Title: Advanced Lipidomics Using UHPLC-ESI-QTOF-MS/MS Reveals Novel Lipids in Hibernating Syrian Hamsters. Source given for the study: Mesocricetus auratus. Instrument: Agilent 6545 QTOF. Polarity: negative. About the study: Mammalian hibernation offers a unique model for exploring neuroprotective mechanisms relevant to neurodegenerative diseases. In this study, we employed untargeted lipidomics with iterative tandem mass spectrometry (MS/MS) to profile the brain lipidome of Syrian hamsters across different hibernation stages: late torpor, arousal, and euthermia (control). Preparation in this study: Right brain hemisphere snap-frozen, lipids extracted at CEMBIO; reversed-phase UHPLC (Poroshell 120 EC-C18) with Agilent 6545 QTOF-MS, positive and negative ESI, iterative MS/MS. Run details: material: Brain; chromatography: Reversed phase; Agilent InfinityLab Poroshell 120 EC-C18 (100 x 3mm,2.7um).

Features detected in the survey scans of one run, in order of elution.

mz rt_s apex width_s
223.206 86 7.0e2 2
433.296 86 9.2e2 3
65.002 86 6.6e2 3
317.211 87 2.6e3 3
685.320 87 1.6e3 3
416.275 88 7.7e2 5
355.285 88 6.1e2 4
523.267 88 6.3e2 3
311.168 88 2.8e3 9
522.320 88 1.5e3 4
666.059 88 1.2e3 3
315.253 88 7.5e2 5
415.271 89 3.1e3 4
538.315 89 1.0e3 10
323.259 89 2.1e3 5
431.301 89 1.8e3 4
494.288 89 1.1e3 3
309.243 90 9.4e2 8
271.227 90 2.4e3 3
341.212 90 6.4e2 2
401.306 91 6.8e2 3
400.306 91 1.4e3 4
597.303 91 7.7e2 3
520.305 91 7.7e2 4
353.200 91 8.7e2 3
594.305 91 6.6e2 4
311.258 92 1.1e3 1
509.347 93 7.2e2 5
287.222 93 6.1e2 7
282.957 93 1.1e3 30
608.320 93 8.1e2 3
711.336 93 7.8e2 4
253.082 93 6.5e2 8
666.059 94 1.6e3 3
397.225 94 5.8e2 3
415.284 94 9.0e2 3
131.034 94 5.9e2 16
367.249 95 1.2e3 9
294.215 95 7.7e2 6
667.061 95 6.7e2 4
65.002 95 6.3e2 2
312.254 95 6.4e2 3
429.286 95 8.9e2 7
293.211 96 3.5e3 6
523.267 96 2.0e3 4
322.246 96 8.2e2 4
410.254 96 6.5e2 4
405.285 96 6.0e2 3
384.275 97 1.0e3 5
321.243 97 2.8e3 5
622.300 97 6.2e2 5
648.352 98 5.9e2 5
432.304 99 1.3e3 5
493.352 99 6.0e2 9
369.264 100 7.3e2 7
169.085 100 6.1e2 3
704.341 100 8.9e2 5
362.291 100 8.9e2 3
594.340 100 7.9e2 4
634.335 100 5.9e2 4
271.228 100 1.6e3 4
225.185 100 2.3e3 6
124.966 100 1.0e3 8
297.152 101 6.0e2 8
447.309 101 2.8e3 4
682.393 101 7.5e2 4
606.304 102 6.9e2 4
678.325 102 1.6e3 4
284.230 102 1.3e3 7
281.212 102 1.3e3 3
433.316 103 2.4e3 7
341.269 103 3.7e3 10
315.253 103 8.1e2 7
551.298 104 1.7e3 4
434.320 104 6.9e2 8
239.067 104 6.4e2 3
379.248 104 6.3e2 4
549.283 104 1.0e3 3
650.366 104 6.8e2 5
552.301 104 7.8e2 3
441.203 105 1.1e3 3
329.231 105 6.5e2 10
366.265 105 2.9e3 3
221.154 105 1.4e3 2
326.187 105 7.2e2 10
293.178 106 1.4e3 5
449.312 106 1.0e3 4
410.290 106 1.1e3 6
563.298 106 2.9e3 4
389.290 106 6.1e2 7
626.331 107 9.7e2 3
119.924 107 6.6e2 18
429.299 108 1.2e3 4
640.346 108 7.3e2 4
565.314 108 1.1e3 3
421.236 108 8.7e2 7
325.238 108 3.2e3 4
497.326 108 2.3e3 4
496.328 109 6.3e2 4
453.321 109 7.2e2 4
676.344 109 6.8e2 4
431.281 109 3.0e3 3
514.324 109 6.6e2 14
594.340 111 3.1e3 4
123.969 111 1.4e3 26
381.264 111 1.0e3 14
459.311 111 1.7e3 4
787.387 111 8.2e2 4
613.332 111 6.3e2 4
531.329 112 1.1e3 4
477.319 112 8.4e2 4
577.314 112 9.1e2 4
605.310 112 7.3e2 3
101.933 112 6.0e2 10
168.972 113 3.5e3 90
690.360 113 8.5e2 4
317.230 113 8.1e2 6
512.353 113 6.2e2 12
447.311 113 1.5e3 5
619.326 113 7.0e2 4
377.230 113 6.5e2 5
451.330 114 1.1e3 7
450.262 114 1.3e3 3
579.330 114 1.2e3 3
239.067 114 5.9e2 6
680.341 115 1.5e3 5
326.270 115 1.7e3 3
392.280 115 3.0e3 5
459.331 115 7.0e2 3
431.300 115 2.8e3 4
650.403 115 9.3e2 4
698.351 116 1.4e3 6
417.287 116 2.6e3 3
339.253 116 1.7e3 7
362.237 117 1.7e3 4
417.321 117 9.6e2 8
251.238 118 7.1e2 7
620.355 119 6.1e2 6
566.310 119 3.5e3 4
217.003 119 1.5e3 86
720.372 119 7.1e2 6
574.276 120 1.4e3 4
588.292 120 6.5e2 4
567.313 120 1.1e3 4
445.296 120 9.1e2 4
636.387 121 1.2e3 4
285.243 121 9.3e2 3
431.303 121 3.2e3 4
447.311 121 2.0e3 5
373.270 121 1.4e3 5
593.345 121 1.2e3 4
407.316 121 1.3e3 4
634.371 121 7.5e2 5
453.319 122 6.0e2 4
101.967 122 1.1e3 23
351.290 122 7.6e2 4
239.201 122 2.5e3 3
433.317 122 1.3e3 3
571.288 123 1.5e3 3
639.350 123 7.7e2 3
385.258 123 7.1e2 4
362.237 123 6.4e2 5
415.306 123 6.1e2 6
524.277 123 9.1e2 4
337.204 124 6.1e2 3
251.238 124 7.1e2 3
621.340 124 6.0e2 4
664.419 124 1.3e3 4
522.283 124 1.0e3 4
110.007 124 5.9e2 10
345.241 125 7.6e2 6
342.250 125 7.3e2 5
699.339 125 6.3e2 2
394.295 125 6.2e2 5
343.247 125 2.1e3 8
496.267 125 7.4e2 4
299.252 126 8.3e2 9
280.982 126 6.3e2 1
367.248 126 6.3e2 6
352.285 126 2.3e3 6
651.406 126 9.6e2 4
84.011 126 7.1e2 38
369.264 127 1.2e3 10
593.312 127 1.1e3 3
735.333 127 8.0e2 4
353.288 127 7.9e2 4
382.296 127 7.0e2 5
119.924 127 5.9e2 21
650.403 127 2.5e3 4
500.277 127 1.0e3 4
388.252 127 1.6e3 5
102.965 127 1.0e3 3
429.300 128 1.3e3 4
312.254 128 1.0e3 3
380.280 128 6.7e2 5
495.328 128 6.6e2 4
732.407 128 6.4e2 5
531.329 128 6.0e2 4
592.325 128 1.4e3 5
578.309 128 1.3e3 5
